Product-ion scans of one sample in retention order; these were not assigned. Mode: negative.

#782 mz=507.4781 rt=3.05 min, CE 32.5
mass = { 507.4771, 92.1023, 368.2947, 59.0126, 158.8666, 85.0923 };
relInt = { 100, 18, 8, 7, 7, 6 };

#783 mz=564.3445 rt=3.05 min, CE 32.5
mass = { 564.3441, 92.0987, 361.0732, 92.1034, 258.1859, 85.9420 };
relInt = { 100, 10, 5, 5, 4, 4 };

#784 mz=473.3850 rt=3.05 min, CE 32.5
mass = { 59.0124, 473.3864, 219.0873, 387.2749, 457.3543, 252.2769, 50.9877, 68.0927 };
relInt = { 100, 75, 29, 27, 19, 10, 8, 7 };

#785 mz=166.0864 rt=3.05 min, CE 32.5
mass = { 148.0761, 150.0090, 108.0443, 122.0597, 92.0996, 130.0650, 166.0868, 121.0645, 66.0337 };
relInt = { 100, 97, 64, 52, 52, 50, 46, 44, 34 };

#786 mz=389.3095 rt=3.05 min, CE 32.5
mass = { 59.0124, 375.2525, 200.2515, 232.8451, 88.1187, 114.9772, 59.0578 };
relInt = { 100, 2, 2, 2, 2, 2, 1 };

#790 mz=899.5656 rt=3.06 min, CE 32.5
mass = { 241.0112, 899.5721, 92.1008, 697.7565, 76.9094 };
relInt = { 100, 96, 56, 50, 41 };

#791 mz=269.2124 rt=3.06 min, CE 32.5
mass = { 269.2140, 92.0993, 113.0598, 59.0123, 59.0863 };
relInt = { 100, 17, 15, 12, 9 };

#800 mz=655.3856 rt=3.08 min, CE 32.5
mass = { 59.0125, 142.0693, 571.6456, 175.9834, 494.9123, 57.9977 };
relInt = { 100, 12, 12, 11, 11, 8 };

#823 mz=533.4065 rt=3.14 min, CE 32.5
mass = { 59.0124, 473.3855, 457.3501, 219.0873, 92.1003, 387.2787, 400.3949, 487.3953, 175.0098 };
relInt = { 100, 59, 17, 14, 12, 10, 8, 8, 7 };

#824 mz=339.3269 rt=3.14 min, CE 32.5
mass = { 339.3273, 66.0898 };
relInt = { 100, 4 };

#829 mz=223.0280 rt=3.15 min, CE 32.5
mass = { 223.0281, 74.9894, 149.0094, 91.0306 };
relInt = { 100, 5, 3, 2 };

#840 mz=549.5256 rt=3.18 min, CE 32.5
mass = { 549.5256, 92.1017, 59.0125, 61.0599 };
relInt = { 100, 7, 5, 5 };

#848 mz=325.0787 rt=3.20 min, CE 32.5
mass = { 325.0789, 92.1023, 177.0403, 309.0469, 295.1984, 65.9859, 143.1328 };
relInt = { 100, 32, 20, 13, 10, 9, 9 };

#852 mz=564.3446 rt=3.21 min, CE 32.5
mass = { 92.1001, 564.3458, 61.9868, 271.0468, 509.7293, 96.0597, 376.8591, 301.1400, 124.9967, 73.0445 };
relInt = { 100, 98, 47, 36, 35, 33, 32, 31, 30, 29 };

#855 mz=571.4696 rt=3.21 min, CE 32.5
mass = { 61.9869, 92.0998, 93.9473, 115.1314, 92.1048, 135.1229 };
relInt = { 100, 34, 8, 8, 8, 8 };

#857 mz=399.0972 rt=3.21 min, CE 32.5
mass = { 251.0595, 177.0401, 89.0416, 250.1176, 251.1409, 60.0091 };
relInt = { 100, 21, 16, 6, 6, 6 };

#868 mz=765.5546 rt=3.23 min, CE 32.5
mass = { 303.2332, 304.2364, 255.2334, 281.2489, 282.2522, 227.2017, 256.2371, 59.0124, 228.2047, 140.0102, 78.9576, 196.0372, 168.0424, 301.2182, 302.2199, 284.2680, 329.2509, 61.9867, 561.7376, 92.9264, 197.1255 };
relInt = { 100, 73, 71, 64, 53, 49, 48, 29, 25, 25, 22, 18, 11, 10, 9, 9, 8, 7, 6, 5, 5 };

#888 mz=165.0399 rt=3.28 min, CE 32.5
mass = { 149.0085, 165.0399, 74.9893, 92.1012, 91.0208, 121.0282, 121.0642, 138.0555, 157.9212, 155.0948, 149.0684, 147.0910, 67.0971 };
relInt = { 100, 15, 6, 5, 4, 3, 2, 1, 1, 1, 1, 1, 1 };

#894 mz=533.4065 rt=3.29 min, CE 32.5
mass = { 59.0124, 473.3845, 219.0873, 92.0985, 457.3551, 387.2720, 332.0114, 196.8131, 497.3954, 191.0509 };
relInt = { 100, 65, 20, 15, 11, 8, 6, 5, 5, 5 };

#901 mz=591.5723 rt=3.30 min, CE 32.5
mass = { 591.5722, 92.0985, 92.1038, 392.6811, 199.1193, 261.0819 };
relInt = { 100, 29, 13, 11, 10, 9 };

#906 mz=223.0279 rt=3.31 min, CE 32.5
mass = { 223.0281, 92.1031, 74.9894, 92.0972, 206.9959, 152.8567, 102.8819 };
relInt = { 100, 5, 4, 3, 3, 2, 2 };

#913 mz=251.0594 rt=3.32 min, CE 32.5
mass = { 251.0598, 92.0992, 164.6103, 91.3267, 99.6449, 119.4969, 95.1285, 60.1176, 60.4732 };
relInt = { 100, 30, 8, 8, 8, 7, 7, 7, 7 };

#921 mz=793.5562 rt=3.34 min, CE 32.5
mass = { 255.2329, 256.2362, 329.2490, 330.2518, 283.2639, 284.2679, 59.0124, 78.9577, 92.0978, 140.0108, 331.2647, 168.0422, 719.5400, 227.2011, 281.2498, 332.2673, 224.0693, 228.2031, 309.6963, 501.6527, 61.9867 };
relInt = { 100, 56, 17, 15, 14, 11, 10, 8, 5, 4, 4, 4, 4, 3, 3, 3, 2, 2, 2, 2, 2 };

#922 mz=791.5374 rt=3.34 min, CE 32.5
mass = { 255.2325, 253.2176, 281.2492, 256.2363, 92.1008, 283.2649, 254.2210, 59.0124, 78.9577, 284.2686, 282.2524, 327.2332, 168.0428, 328.2362, 196.0379, 329.2489, 330.2531, 287.2300, 228.2047, 173.9725, 186.7887, 179.9630 };
relInt = { 100, 63, 55, 54, 51, 44, 43, 36, 31, 30, 29, 28, 22, 20, 17, 17, 15, 14, 14, 12, 12, 12 };

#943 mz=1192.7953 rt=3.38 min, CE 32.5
mass = { 92.1006, 161.0452, 221.0667, 101.0230, 113.0231, 89.0231 };
relInt = { 100, 41, 35, 30, 29, 29 };

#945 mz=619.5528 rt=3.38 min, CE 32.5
mass = { 83.0237, 204.1484, 92.1022, 82.9742, 365.1959, 85.8984 };
relInt = { 100, 12, 12, 11, 11, 8 };

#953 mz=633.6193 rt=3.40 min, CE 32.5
mass = { 633.6185, 514.6146, 578.4560, 120.9812, 132.1555 };
relInt = { 100, 13, 13, 13, 12 };

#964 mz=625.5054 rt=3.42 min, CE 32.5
mass = { 59.0124, 92.1017, 241.0788, 387.9142, 294.7945, 258.9869 };
relInt = { 100, 31, 13, 11, 11, 10 };

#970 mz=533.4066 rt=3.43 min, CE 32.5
mass = { 59.0124, 473.3849, 219.0874, 92.0980, 457.3551, 92.1029, 387.2783, 531.4289, 343.1179, 61.0825, 78.1042 };
relInt = { 100, 60, 20, 15, 15, 12, 9, 8, 7, 6, 6 };

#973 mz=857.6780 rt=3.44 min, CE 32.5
mass = { 78.9576, 168.0423, 783.6399, 92.1011, 797.6487, 119.9522, 582.1957, 61.9868, 128.9634, 261.8273, 184.9047 };
relInt = { 100, 77, 43, 34, 21, 14, 13, 13, 13, 12, 11 };

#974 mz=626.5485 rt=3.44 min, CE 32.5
mass = { 61.9869, 92.1010, 59.0124, 550.7119, 507.2367, 270.9253, 313.9660, 348.3968, 173.0304, 68.9896 };
relInt = { 100, 10, 5, 3, 3, 2, 2, 2, 2, 2 };

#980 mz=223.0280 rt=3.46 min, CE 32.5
mass = { 223.0280, 74.9891, 92.0980, 149.0093, 206.9965, 164.9775, 135.9716, 51.9434 };
relInt = { 100, 6, 5, 4, 3, 3, 3, 2 };

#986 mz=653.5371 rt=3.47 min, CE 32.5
mass = { 59.0124, 262.9694, 128.2532, 76.6502, 224.4849, 155.6419, 94.7232, 72.3904 };
relInt = { 100, 4, 3, 3, 3, 3, 3, 3 };

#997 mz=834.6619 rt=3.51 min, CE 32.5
mass = { 255.2324, 92.0979, 59.0123, 269.2492, 281.2495, 283.2631, 92.1040, 168.0421, 255.2565, 744.1238, 760.6203, 778.2029, 205.8310, 713.8572, 619.0916, 88.9484, 198.9092, 61.9868, 104.9538 };
relInt = { 100, 37, 21, 21, 19, 16, 15, 11, 11, 10, 10, 10, 10, 9, 9, 9, 8, 8, 7 };

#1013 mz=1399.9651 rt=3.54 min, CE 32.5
mass = { 253.2168, 281.2496, 152.9948, 279.2326, 255.2330, 389.2113, 1370.6613, 796.2482, 449.5003 };
relInt = { 100, 84, 67, 35, 22, 20, 16, 15, 12 };

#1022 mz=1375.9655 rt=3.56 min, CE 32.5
mass = { 281.2486, 152.9946, 227.2011, 255.2330, 417.2387, 673.4761, 435.2503, 645.4561, 1037.3204, 738.0099, 459.2598, 313.3094, 299.9193, 638.3602, 391.2240, 96.9683 };
relInt = { 100, 47, 37, 30, 22, 10, 10, 8, 8, 7, 7, 7, 7, 6, 6, 6 };

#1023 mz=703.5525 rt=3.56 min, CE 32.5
mass = { 59.0124, 92.0975, 92.1039, 255.2326, 513.4407, 146.1413 };
relInt = { 100, 23, 14, 9, 5, 5 };

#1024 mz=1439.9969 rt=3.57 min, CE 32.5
mass = { 281.2493, 279.2339, 152.9946, 267.2338, 415.2237, 910.5670, 253.2186, 861.2522, 165.0841 };
relInt = { 100, 88, 73, 53, 28, 24, 21, 19, 16 };

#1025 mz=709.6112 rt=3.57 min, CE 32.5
mass = { 61.9869, 92.1023, 59.0124, 373.9306, 649.6236, 360.6865, 303.3596, 161.0946, 167.1472, 239.1939, 250.8089 };
relInt = { 100, 8, 8, 5, 4, 4, 4, 4, 3, 3, 3 };

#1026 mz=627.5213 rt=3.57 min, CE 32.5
mass = { 59.0124, 92.0989, 61.9869, 92.1040, 310.1468, 107.9847, 126.9801, 365.0638, 268.2823, 143.8806, 71.0546, 136.0918 };
relInt = { 100, 15, 15, 12, 9, 9, 8, 8, 7, 7, 7, 7 };

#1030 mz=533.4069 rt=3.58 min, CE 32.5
mass = { 59.0124, 92.0998, 473.3860, 88.0442, 286.9345, 303.1329, 114.9446 };
relInt = { 100, 96, 50, 13, 13, 12, 11 };

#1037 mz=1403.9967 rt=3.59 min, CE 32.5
mass = { 281.2487, 255.2330, 152.9948, 417.2409, 673.4819, 435.2516, 391.2257, 1403.9894, 809.4741, 729.5059, 96.9684, 409.2350, 282.2522, 171.0055, 134.9842, 253.2161, 751.0189 };
relInt = { 100, 50, 41, 25, 21, 10, 7, 3, 3, 3, 3, 2, 2, 1, 1, 1, 1 };

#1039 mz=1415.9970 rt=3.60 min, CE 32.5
mass = { 281.2491, 152.9949, 267.2334, 253.2161, 417.2433, 299.2415, 140.8799, 101.9124 };
relInt = { 100, 46, 22, 18, 18, 17, 16, 13 };

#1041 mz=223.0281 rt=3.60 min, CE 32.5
mass = { 223.0281, 92.1012, 74.9893, 149.0073, 135.9158, 95.0696, 131.1548, 78.0171 };
relInt = { 100, 8, 7, 5, 3, 3, 3, 3 };

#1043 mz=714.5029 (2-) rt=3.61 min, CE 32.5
mass = { 281.2484, 255.2327, 152.9949, 270.2776, 558.6241, 526.5388, 102.8168 };
relInt = { 100, 23, 9, 8, 7, 7, 6 };

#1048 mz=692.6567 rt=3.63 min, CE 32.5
mass = { 59.0124, 119.0041, 447.0348, 108.9810, 620.8146, 165.9559, 152.9864, 51.0620 };
relInt = { 100, 10, 10, 9, 8, 8, 7, 7 };

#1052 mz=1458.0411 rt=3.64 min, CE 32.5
mass = { 281.2489, 152.9949, 417.2412, 283.2651, 699.4980, 282.2521, 435.2493, 701.5051, 1230.9630, 134.1299, 907.9014, 600.8281, 110.0372, 593.3849 };
relInt = { 100, 31, 24, 23, 12, 11, 10, 10, 5, 4, 4, 4, 4, 4 };

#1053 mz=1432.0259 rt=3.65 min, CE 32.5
mass = { 281.2488, 152.9948, 255.2330, 417.2419, 283.2641, 282.2530, 435.2498, 673.4811, 701.5114, 1432.0186, 418.2440, 256.2365, 391.2272, 675.4845, 419.2518, 134.9837, 787.3949, 436.2537, 220.8929, 392.2330 };
relInt = { 100, 40, 24, 23, 19, 14, 9, 8, 6, 6, 6, 3, 3, 3, 2, 2, 2, 2, 2, 2 };

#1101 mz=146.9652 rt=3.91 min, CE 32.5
mass = { 61.9869 };
relInt = { 100 };

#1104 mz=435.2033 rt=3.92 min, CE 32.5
mass = { 59.0124, 370.9860, 92.0988, 52.9121 };
relInt = { 100, 7, 7, 5 };

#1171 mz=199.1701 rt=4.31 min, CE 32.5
mass = { 199.1698, 155.1063, 61.9870, 57.0331, 134.0689, 135.0443, 133.0814 };
relInt = { 100, 15, 5, 4, 3, 3, 3 };

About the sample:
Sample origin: Homo sapiens
Instrument: Thermo Q Exactive Orbitrap
Preparation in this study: Frozen cell pellets extracted with cold methanol (2 million cells/mL), vortexed 30 min at 4 C, centrifuged. Reversed-phase C18 UHPLC on Q Exactive Orbitrap, positive and negative ion modes, full MS 125-1500 m/z plus top 10 MS2.
Method: negative ion mode, C18 reversed phase
Extract: methanol
Strain: A375
Material: melanoma cells
Sample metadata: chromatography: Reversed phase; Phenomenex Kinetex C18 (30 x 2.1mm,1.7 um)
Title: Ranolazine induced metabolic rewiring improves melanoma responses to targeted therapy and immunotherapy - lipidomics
